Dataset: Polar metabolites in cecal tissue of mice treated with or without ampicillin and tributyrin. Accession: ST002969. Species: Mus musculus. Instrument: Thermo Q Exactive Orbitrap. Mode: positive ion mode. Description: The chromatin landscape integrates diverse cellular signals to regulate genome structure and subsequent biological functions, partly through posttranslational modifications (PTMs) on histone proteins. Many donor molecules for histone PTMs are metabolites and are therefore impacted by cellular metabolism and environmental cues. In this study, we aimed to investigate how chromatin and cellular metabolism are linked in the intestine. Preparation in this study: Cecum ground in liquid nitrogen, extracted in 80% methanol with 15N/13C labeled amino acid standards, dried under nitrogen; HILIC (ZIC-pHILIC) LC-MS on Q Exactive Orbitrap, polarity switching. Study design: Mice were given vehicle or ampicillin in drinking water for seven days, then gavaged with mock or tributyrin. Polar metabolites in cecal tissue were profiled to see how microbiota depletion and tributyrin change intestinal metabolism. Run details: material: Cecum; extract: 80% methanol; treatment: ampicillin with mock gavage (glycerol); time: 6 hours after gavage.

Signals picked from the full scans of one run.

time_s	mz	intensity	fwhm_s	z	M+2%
108	739.467	6.9e4	11	-	-
110	654.451	7.5e4	7	-	-
110	733.518	6.4e4	7	-	-
112	475.297	7.1e5	11	1	-
112	492.324	5.7e5	9	1	-
112	726.543	5.4e5	11	-	-
112	704.559	4.0e5	9	1	-
112	655.315	3.7e5	5	-	-
112	687.532	3.4e5	13	1	-
112	737.547	2.8e5	15	1	-
112	792.549	2.8e5	7	1	-
112	749.508	2.4e5	7	1	-
112	493.271	2.0e5	13	1	-
112	799.603	1.7e5	13	-	-
112	685.516	1.6e5	9	-	-
112	755.578	1.6e5	7	-	-
112	846.534	1.4e5	9	-	-
112	654.554	1.2e5	7	-	-
112	491.293	1.2e5	7	-	-
112	784.621	9.6e4	5	-	-
112	451.318	7.5e4	7	-	-
112	763.563	7.2e4	9	-	-
112	783.570	6.6e4	7	-	-
114	727.524	7.8e5	16	1	-
114	862.557	7.5e5	15	1	-
114	751.526	5.5e5	13	1	-
114	843.515	4.9e5	13	1	-
114	448.291	4.4e5	18	-	-
114	467.256	4.4e5	15	1	-
114	741.526	4.0e5	13	-	-
114	795.517	3.8e5	13	1	-
114	561.524	3.5e5	15	1	-
114	731.551	2.9e5	9	-	-
114	739.563	2.8e5	13	1	-
114	690.507	2.8e5	11	1	-
114	723.496	2.8e5	9	1	-
114	735.531	2.6e5	11	-	-
114	713.547	2.6e5	13	1	-
114	652.538	2.4e5	7	-	-
114	724.528	2.3e5	9	-	-
114	589.555	2.2e5	13	-	-
114	709.516	2.2e5	13	1	-
114	827.522	2.0e5	13	1	-
114	777.542	1.9e5	11	1	-
114	675.495	1.9e5	13	1	-
114	841.500	1.7e5	9	-	-
114	715.562	1.6e5	9	-	-
114	689.547	1.6e5	9	1	-
114	732.589	1.5e5	7	1	-
114	695.503	1.5e5	11	-	-
114	780.553	1.5e5	9	-	-
114	734.569	1.4e5	11	-	-
114	607.510	1.1e5	7	-	-
114	798.533	8.4e4	7	-	-
114	865.500	7.9e4	7	-	-
114	564.543	7.9e4	9	-	-
114	441.271	7.7e4	5	-	-
115	387.289	4.1e5	13	1	-
116	812.541	7.4e5	13	1	-
116	597.488	6.0e5	18	-	-
116	825.506	4.1e5	15	1	-
116	810.526	3.8e5	11	1	-
116	858.527	3.7e5	13	1	-
116	785.511	3.5e5	11	-	-
116	834.529	3.3e5	11	1	-
116	711.532	3.2e5	13	1	-
116	613.557	3.1e5	16	1	-
116	845.530	3.0e5	13	-	-
116	585.524	2.8e5	15	1	-
116	583.509	2.4e5	11	-	-
116	630.553	2.1e5	15	-	-
116	777.505	2.1e5	11	-	-
116	756.555	1.8e5	11	-	-
116	512.277	1.8e5	9	-	-
116	521.266	1.8e5	13	-	-
116	793.501	1.5e5	11	1	-
116	823.492	1.4e5	9	-	-
116	672.342	1.3e5	11	-	-
116	807.493	1.2e5	5	-	-
116	696.504	1.2e5	7	-	-
116	548.475	1.1e5	9	-	-
116	847.545	1.0e5	9	-	-
116	539.277	9.7e4	7	-	-
116	810.602	8.8e4	7	-	-
116	536.277	8.8e4	7	-	-
116	761.546	8.6e4	7	-	-
117	361.274	4.5e5	14	1	-
117	363.289	1.6e5	14	1	-
117	311.258	1.4e5	18	1	-
117	389.305	1.3e5	16	1	-
117	359.258	1.2e5	14	1	-
117	335.258	9.9e4	16	1	-
117	573.488	8.7e5	16	-	-
117	790.560	8.4e5	11	1	-
117	773.533	4.0e5	9	-	-
117	814.556	3.7e5	13	1	-
117	783.496	3.4e5	11	1	-
117	440.268	2.9e5	15	-	-
117	590.522	1.8e5	9	-	-
117	755.551	1.7e5	11	-	-
117	780.634	1.6e5	5	-	-
117	817.501	1.6e5	9	1	-
117	532.351	1.3e5	9	-	-
117	806.650	8.4e4	7	-	-
119	119.085	8.0e4	7	-	-
119	788.544	8.3e5	13	1	-
119	649.520	5.7e5	14	-	-
119	591.534	4.9e5	14	-	-
119	747.518	4.5e5	11	-	-
119	816.575	4.2e5	11	1	-
119	771.518	3.9e5	11	-	-
119	682.363	3.5e5	7	-	-
119	563.539	2.5e5	13	-	-
121	629.551	6.5e5	18	-	-
121	610.183	5.6e5	11	1	-
121	846.656	4.2e5	7	-	-
121	628.194	3.5e5	5	-	-
121	504.321	3.3e5	9	-	-
121	706.539	2.9e5	13	1	-
122	277.180	3.3e5	12	1	-
122	259.169	1.8e5	12	-	-
122	279.159	1.1e5	11	-	-
122	221.117	7.6e4	12	-	-
123	591.498	8.9e5	9	-	-
123	832.240	8.7e5	11	1	54
123	650.537	8.4e5	12	-	-
123	844.644	8.0e5	12	1	-
123	607.492	7.1e5	9	1	-
123	678.331	7.0e5	12	1	-
123	685.203	6.9e5	11	1	-
123	598.488	6.7e5	12	-	-
123	613.483	6.2e5	9	-	-
123	654.566	5.9e5	7	-	-
123	643.533	5.7e5	11	-	-
123	589.482	5.6e5	11	-	-
123	581.242	5.4e5	9	-	-
123	536.165	4.6e5	9	-	-
123	702.565	4.5e5	9	-	-
123	648.465	4.3e5	7	-	-
123	656.582	4.1e5	11	-	-
123	547.472	4.0e5	14	-	-
123	574.491	3.9e5	16	-	-
123	589.519	3.9e5	14	-	-
123	647.460	3.9e5	11	-	-
123	702.213	3.7e5	7	-	-
123	826.634	3.5e5	11	1	-
123	460.294	3.5e5	11	-	-
123	682.524	3.4e5	7	-	-
123	605.477	3.2e5	9	-	-
123	510.436	3.2e5	11	-	-
123	669.332	3.0e5	9	-	-
123	466.410	2.8e5	11	-	-
123	832.634	2.6e5	7	-	-
123	527.300	2.4e5	7	-	-
124	149.023	4.7e5	14	-	-
124	135.080	3.8e5	7	-	-
124	341.305	2.4e5	11	1	-
124	197.081	1.9e5	12	-	-
125	738.617	8.9e5	9	1	-
125	449.303	8.4e5	9	-	-
125	642.534	8.1e5	11	-	-
125	608.523	8.0e5	9	-	-
125	496.421	8.0e5	12	1	-
125	614.483	7.8e5	14	-	-
125	713.608	7.7e5	14	-	-
125	482.405	7.0e5	14	-	-
125	828.649	7.0e5	11	1	-
125	551.504	6.7e5	7	-	-
125	632.525	6.1e5	9	-	-
125	684.558	5.9e5	9	-	-
125	628.551	5.7e5	9	-	-
125	491.374	5.6e5	11	-	-
125	554.462	5.6e5	11	-	-
125	672.525	5.5e5	12	1	-
125	560.416	5.4e5	10	-	-
125	452.395	5.3e5	14	-	-
125	447.169	5.1e5	11	-	-
125	645.544	4.9e5	11	-	-
125	728.586	4.6e5	14	-	-
125	490.425	4.6e5	7	-	-
125	487.281	4.5e5	11	-	-
125	690.457	4.5e5	11	1	-
125	612.504	4.4e5	7	-	-
125	637.467	4.4e5	12	-	-
125	682.541	4.3e5	11	-	-
125	700.555	4.3e5	12	-	-
125	686.543	4.2e5	12	-	-
125	504.425	4.2e5	9	-	-
125	505.390	4.0e5	12	-	-
125	564.296	3.9e5	7	-	-
125	686.358	3.9e5	11	-	-
125	615.457	3.9e5	7	-	-
125	601.439	3.7e5	7	-	-
125	660.578	3.7e5	11	-	-
125	671.357	3.7e5	9	-	-
125	688.519	3.6e5	10	-	-
125	736.523	3.6e5	12	-	-
125	467.373	3.5e5	9	-	-
125	642.511	3.5e5	7	-	-
125	640.515	3.4e5	7	-	-
